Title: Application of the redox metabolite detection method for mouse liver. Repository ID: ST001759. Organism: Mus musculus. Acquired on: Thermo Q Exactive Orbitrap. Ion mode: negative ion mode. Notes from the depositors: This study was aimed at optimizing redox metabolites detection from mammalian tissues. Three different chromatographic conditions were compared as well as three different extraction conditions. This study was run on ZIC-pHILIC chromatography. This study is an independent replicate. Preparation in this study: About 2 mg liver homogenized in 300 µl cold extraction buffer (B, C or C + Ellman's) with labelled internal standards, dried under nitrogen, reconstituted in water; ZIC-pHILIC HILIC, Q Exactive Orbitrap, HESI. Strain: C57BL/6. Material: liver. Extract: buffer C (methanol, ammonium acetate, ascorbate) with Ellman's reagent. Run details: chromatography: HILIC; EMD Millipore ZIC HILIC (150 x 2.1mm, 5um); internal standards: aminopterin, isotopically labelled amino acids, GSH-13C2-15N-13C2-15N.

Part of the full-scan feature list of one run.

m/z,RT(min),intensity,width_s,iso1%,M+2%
586.994,5.45,7.2e4,24,-,-
198.954,5.45,5.7e4,38,-,-
820.574,5.45,5.3e4,26,-,-
113.024,5.45,4.7e4,125,-,-
297.912,5.45,4.4e4,3,-,-
185.082,5.45,4.4e4,32,-,-
169.124,5.45,4.0e4,14,-,-
114.020,5.45,3.6e4,15,-,-
298.156,5.45,3.3e4,4,-,-
260.987,5.48,5.6e4,3,-,-
161.009,5.48,4.6e4,20,-,-
866.560,5.48,3.7e4,12,-,-
309.280,5.48,3.6e4,7,-,-
196.011,5.48,3.4e4,6,-,-
89.027,5.50,2.5e5,11,-,-
238.128,5.50,3.1e4,9,-,-
170.028,5.53,3.9e4,27,-,-
193.072,5.55,4.4e5,21,8,-
394.987,5.55,2.9e5,3,-,-
395.000,5.55,1.4e5,3,-,-
494.891,5.55,1.4e5,5,-,-
257.996,5.55,7.7e4,5,-,-
321.985,5.55,7.6e4,5,-,-
395.995,5.55,6.1e4,3,-,-
84.009,5.55,5.8e4,12,-,-
232.006,5.55,4.4e4,8,-,-
221.182,5.55,4.4e4,12,-,-
135.986,5.55,4.3e4,5,-,-
394.878,5.55,4.1e4,9,-,-
277.975,5.55,4.1e4,3,-,-
395.015,5.55,3.7e4,8,-,-
305.970,5.55,3.3e4,5,-,-
188.939,5.58,5.8e4,17,-,-
140.978,5.58,4.2e4,29,-,-
228.932,5.58,3.8e4,14,-,-
129.019,5.60,4.1e5,17,-,-
366.997,5.60,8.8e4,21,-,-
103.999,5.60,3.6e4,24,-,-
183.103,5.60,3.3e4,23,-,-
275.996,5.65,1.4e5,31,-,-
152.002,5.65,4.6e4,20,-,-
171.988,5.65,3.6e4,6,-,-
116.929,5.65,3.6e4,23,-,-
804.931,5.65,3.2e4,14,-,-
222.982,5.65,3.1e4,8,-,-
253.093,5.67,7.4e4,17,-,-
230.010,5.68,4.5e5,32,16,-
275.004,5.68,2.3e5,28,10,-
197.031,5.68,1.1e5,33,-,-
494.891,5.68,7.0e4,6,29,-
760.969,5.68,4.1e4,17,-,-
257.996,5.68,3.9e4,4,-,-
99.045,5.68,3.2e4,23,-,-
292.965,5.68,3.1e4,14,-,-
321.985,5.70,5.4e4,4,-,-
395.008,5.70,5.2e4,8,-,-
395.995,5.70,4.6e4,6,-,-
322.005,5.70,3.1e4,26,-,-
123.999,5.70,3.1e5,38,-,-
150.002,5.70,1.8e5,38,-,-
782.950,5.70,8.0e4,21,-,-
248.021,5.70,4.6e4,14,-,-
258.921,5.70,4.4e4,6,-,-
342.983,5.73,3.7e4,9,-,-
366.987,5.75,5.1e5,26,16,-
321.001,5.75,2.3e5,26,-,-
241.020,5.75,2.0e5,33,21,-
386.974,5.75,1.3e5,21,-,-
167.005,5.75,1.2e5,36,-,-
144.030,5.75,3.1e4,9,-,-
311.169,5.78,4.9e5,100,-,-
265.148,5.78,4.4e5,58,-,-
661.123,5.78,1.5e5,4,32,-
309.174,5.78,7.8e4,6,-,-
169.087,5.78,4.6e4,32,-,-
207.139,5.78,3.7e4,21,-,-
372.971,5.78,3.4e4,13,-,-
174.013,5.78,3.3e4,6,-,-
327.234,5.78,3.2e4,8,-,-
125.024,5.78,3.1e4,6,-,-
165.997,5.80,1.5e5,27,-,-
163.025,5.80,5.9e4,34,-,-
116.080,5.80,4.4e4,20,-,-
297.244,5.80,4.4e4,6,-,-
123.009,5.80,3.0e4,8,-,-
177.041,5.83,7.6e4,26,-,-
98.025,5.83,5.8e4,41,-,-
189.004,5.83,4.3e4,12,-,-
182.989,5.83,3.5e4,23,-,-
362.993,5.85,4.6e5,3,15,-
155.000,5.85,4.1e5,6,-,-
275.013,5.85,4.1e5,4,17,-
273.976,5.85,3.9e5,3,-,-
276.988,5.85,3.3e5,4,-,-
98.743,5.85,2.3e5,6,-,-
228.013,5.85,2.0e5,3,-,-
321.985,5.85,1.5e5,3,-,-
200.018,5.85,1.4e5,15,-,-
398.956,5.85,1.3e5,4,-,-
227.005,5.85,1.3e5,3,-,-
154.985,5.85,1.0e5,7,-,-
242.981,5.85,1.0e5,3,-,-
531.944,5.85,1.0e5,6,-,-
170.995,5.85,1.0e5,6,-,-
205.987,5.85,1.0e5,6,-,-
199.010,5.85,9.6e4,4,-,-
213.992,5.85,9.5e4,6,-,-
272.002,5.85,8.8e4,6,-,-
814.921,5.85,7.8e4,6,-,-
116.035,5.85,7.0e4,24,-,-
181.992,5.85,6.8e4,27,-,-
277.944,5.85,6.4e4,3,-,-
185.969,5.85,6.4e4,6,-,-
262.988,5.85,6.1e4,5,-,-
277.995,5.85,5.6e4,4,-,-
304.978,5.85,4.6e4,7,-,-
277.975,5.85,4.4e4,7,-,-
301.011,5.85,4.2e4,6,-,-
261.973,5.85,3.3e4,6,-,-
244.007,5.85,3.0e4,8,-,-
187.042,5.88,3.4e5,6,-,-
661.122,5.88,1.5e5,4,-,-
153.992,5.88,7.7e4,6,-,-
494.891,5.88,7.6e4,3,-,-
205.065,5.88,7.2e4,13,-,-
721.161,5.88,7.0e4,9,-,-
142.998,5.88,5.3e4,7,-,-
599.084,5.88,4.0e4,7,-,-
378.988,5.88,3.3e4,7,-,-
213.982,5.88,3.1e4,9,-,-
598.082,5.90,6.2e4,17,-,-
689.155,5.90,3.6e4,4,59,-
217.083,5.90,3.9e5,9,7,-
196.073,5.90,3.4e5,10,10,-
408.091,5.90,2.9e5,9,17,7
99.009,5.90,1.6e5,15,-,-
233.030,5.90,1.0e5,22,-,-
424.579,5.90,6.5e4,11,39,-
142.015,5.90,6.0e4,9,-,-
297.244,5.90,4.3e4,5,-,-
329.048,5.90,3.6e4,19,-,-
137.024,5.90,3.1e4,18,-,-
203.542,5.93,2.0e5,10,-,-
124.040,5.93,4.4e4,35,-,-
318.932,5.93,4.4e4,9,-,-
88.040,5.93,3.8e4,7,-,-
290.059,5.93,3.1e4,11,-,-
387.821,5.95,5.9e4,9,-,-
116.072,5.95,3.5e5,7,-,-
126.905,5.95,2.5e5,10,-,-
320.063,5.95,2.1e5,10,11,-
302.052,5.95,1.4e5,10,17,-
389.820,5.95,4.2e4,6,-,-
351.056,5.95,3.5e4,12,-,-
394.993,5.98,4.7e5,4,-,-
148.994,5.98,4.2e5,6,-,-
394.987,5.98,3.7e5,3,-,-
275.980,5.98,3.6e5,3,-,-
187.042,5.98,3.5e5,4,-,-
362.994,5.98,3.4e5,3,-,-
303.975,5.98,3.1e5,3,-,-
531.944,5.98,2.6e5,3,-,-
276.988,5.98,2.6e5,3,-,-
196.979,5.98,2.5e5,6,-,-
275.013,5.98,2.5e5,3,-,-
289.056,5.98,2.4e5,19,-,-
193.008,5.98,2.2e5,6,-,-
230.990,5.98,2.0e5,3,-,-
395.000,5.98,1.8e5,4,-,-
321.985,5.98,1.7e5,3,-,-
261.981,5.98,1.7e5,3,-,-
232.974,5.98,1.7e5,3,-,-
153.992,5.98,1.6e5,6,-,-
231.990,5.98,1.4e5,3,-,-
157.087,5.98,1.2e5,237,-,-
351.979,5.98,1.1e5,3,-,-
586.993,5.98,1.1e5,3,-,-
257.996,5.98,1.1e5,3,-,-
137.967,5.98,1.0e5,6,-,-
661.123,5.98,8.9e4,3,54,-
277.995,5.98,8.1e4,4,-,-
277.944,5.98,8.1e4,4,-,-
171.988,5.98,7.2e4,13,-,-
236.005,5.98,7.0e4,27,-,-
166.023,5.98,6.6e4,4,-,-
229.959,5.98,6.6e4,3,-,-
230.982,5.98,6.3e4,6,-,-
406.134,5.98,6.2e4,12,-,-
268.236,5.98,6.2e4,4,-,-
204.979,5.98,6.0e4,4,-,-
535.154,5.98,5.8e4,9,-,-
93.019,5.98,5.4e4,6,-,-
164.955,5.98,5.3e4,6,-,-
268.070,5.98,5.2e4,16,-,-
217.987,5.98,5.1e4,4,-,-
113.061,5.98,4.8e4,56,-,-
258.000,5.98,4.8e4,5,-,-
234.158,5.98,4.7e4,4,-,-
367.359,5.98,4.6e4,3,-,-
394.759,5.98,4.6e4,6,-,-
